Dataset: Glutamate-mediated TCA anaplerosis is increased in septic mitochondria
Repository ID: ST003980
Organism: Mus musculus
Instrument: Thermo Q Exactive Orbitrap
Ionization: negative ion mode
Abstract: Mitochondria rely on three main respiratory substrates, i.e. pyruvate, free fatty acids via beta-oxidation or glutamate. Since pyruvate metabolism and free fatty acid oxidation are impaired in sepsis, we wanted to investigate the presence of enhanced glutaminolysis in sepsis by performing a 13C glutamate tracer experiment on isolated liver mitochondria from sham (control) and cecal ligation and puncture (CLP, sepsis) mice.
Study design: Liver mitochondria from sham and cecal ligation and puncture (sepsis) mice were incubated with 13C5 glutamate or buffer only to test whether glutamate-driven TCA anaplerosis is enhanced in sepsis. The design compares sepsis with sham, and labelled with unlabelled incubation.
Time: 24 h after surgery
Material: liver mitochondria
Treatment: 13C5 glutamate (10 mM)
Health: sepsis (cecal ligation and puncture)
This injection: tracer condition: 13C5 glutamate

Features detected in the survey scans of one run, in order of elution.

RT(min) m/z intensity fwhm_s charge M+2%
1.57 458.189 1.0e6 13 - -
1.57 127.015 7.7e5 9 - -
1.57 527.211 4.5e5 6 - -
1.57 405.109 3.1e5 13 - -
1.57 380.086 2.9e5 9 - -
1.57 341.150 2.6e5 9 - -
1.58 452.136 8.1e5 3 - -
1.58 145.062 3.9e5 15 - -
1.58 82.586 3.3e5 9 - -
1.58 99.259 3.2e5 6 - -
1.58 85.029 3.1e5 11 - -
1.58 341.136 2.9e5 14 - -
1.59 159.103 1.1e6 6 - -
1.59 161.046 9.4e5 13 - -
1.59 546.225 4.1e5 6 - -
1.59 401.150 4.0e5 7 - -
1.59 243.063 3.7e5 4 - -
1.59 99.009 3.5e5 117 - -
1.59 788.266 2.9e5 10 - -
1.59 214.049 2.8e5 9 - -
1.59 341.144 2.3e5 5 - -
1.60 208.060 1.5e6 7 - -
1.60 134.047 8.6e5 2 - -
1.60 609.190 6.8e5 3 1 -
1.60 267.074 5.4e5 4 - -
1.60 99.146 3.4e5 11 - -
1.60 802.281 2.9e5 9 - -
1.60 678.053 2.6e5 10 - -
1.60 474.167 2.3e5 10 - -
1.61 658.234 3.1e5 5 - -
1.62 101.025 1.2e6 5 - -
1.62 116.072 6.0e5 14 - -
1.62 113.024 5.2e5 3 - -
1.62 209.062 4.8e5 11 - -
1.62 226.145 3.2e5 5 - -
1.62 829.291 2.8e5 13 - -
1.62 130.051 2.4e5 11 - -
1.63 515.210 8.4e5 15 - -
1.64 71.014 2.6e5 2 - -
1.65 79.957 1.1e6 2 - -
1.65 103.040 9.9e5 12 - -
1.65 113.025 8.2e5 9 - -
1.65 429.156 5.6e5 17 - -
1.65 683.282 3.0e5 15 - -
1.65 159.030 2.8e5 136 - -
1.65 684.189 2.4e5 8 - -
1.65 588.226 2.2e5 7 - -
1.66 76.028 4.6e6 5 - -
1.66 71.013 8.0e5 6 - -
1.66 342.951 3.3e5 17 - -
1.66 99.259 2.2e5 10 - -
1.67 341.099 2.7e6 12 1 -
1.67 75.009 1.0e6 13 - -
1.67 127.015 7.5e5 2 - -
1.67 94.030 6.2e5 12 - -
1.67 87.009 4.0e5 122 - -
1.67 85.030 3.3e5 4 - -
1.67 71.014 3.0e5 7 - -
1.68 89.024 1.5e6 16 - -
1.68 187.109 4.9e5 7 - -
1.69 559.237 9.8e5 19 1 -
1.69 530.230 2.2e5 13 - -
1.70 219.099 2.5e5 14 - -
1.71 121.030 7.6e5 14 - -
1.71 127.015 7.3e5 6 - -
1.71 115.040 4.3e5 135 - -
1.72 119.035 7.8e5 3 - -
1.72 114.056 5.1e5 4 - -
1.72 342.954 2.2e5 5 - -
1.72 551.163 2.1e5 4 - -
1.73 101.025 1.1e6 5 1 -
1.73 103.040 8.5e5 120 - -
1.75 221.025 1.5e6 8 - -
1.75 529.226 1.0e6 20 - -
1.75 114.020 2.5e5 134 - -
1.76 765.226 7.9e5 19 - -
1.76 832.273 3.6e5 9 - -
1.76 131.035 2.7e5 122 - -
1.77 550.165 7.8e5 5 1 -
1.77 121.030 7.7e5 5 - -
1.79 522.184 8.3e5 11 1 -
1.79 119.034 2.7e5 3 - -
1.79 425.088 2.4e5 16 - -
1.79 707.182 2.2e5 13 - -
1.80 400.093 9.4e5 18 1 -
1.80 766.229 2.8e5 17 - -
1.81 75.917 3.7e6 3 - -
1.82 490.161 1.9e6 16 1 5
1.82 208.060 9.4e5 5 - -
1.82 914.273 2.6e5 16 1 -
1.82 208.069 6.5e5 3 - -
1.82 443.100 2.2e5 14 - -
1.83 89.025 8.5e5 20 - -
1.84 75.009 9.2e5 118 - -
1.84 208.073 2.5e5 7 - -
1.85 178.958 1.4e6 10 - -
1.85 223.021 1.4e6 16 1 -
1.85 79.957 1.2e6 8 - -
1.85 134.047 9.1e5 112 1 -
1.85 121.030 8.7e5 2 - -
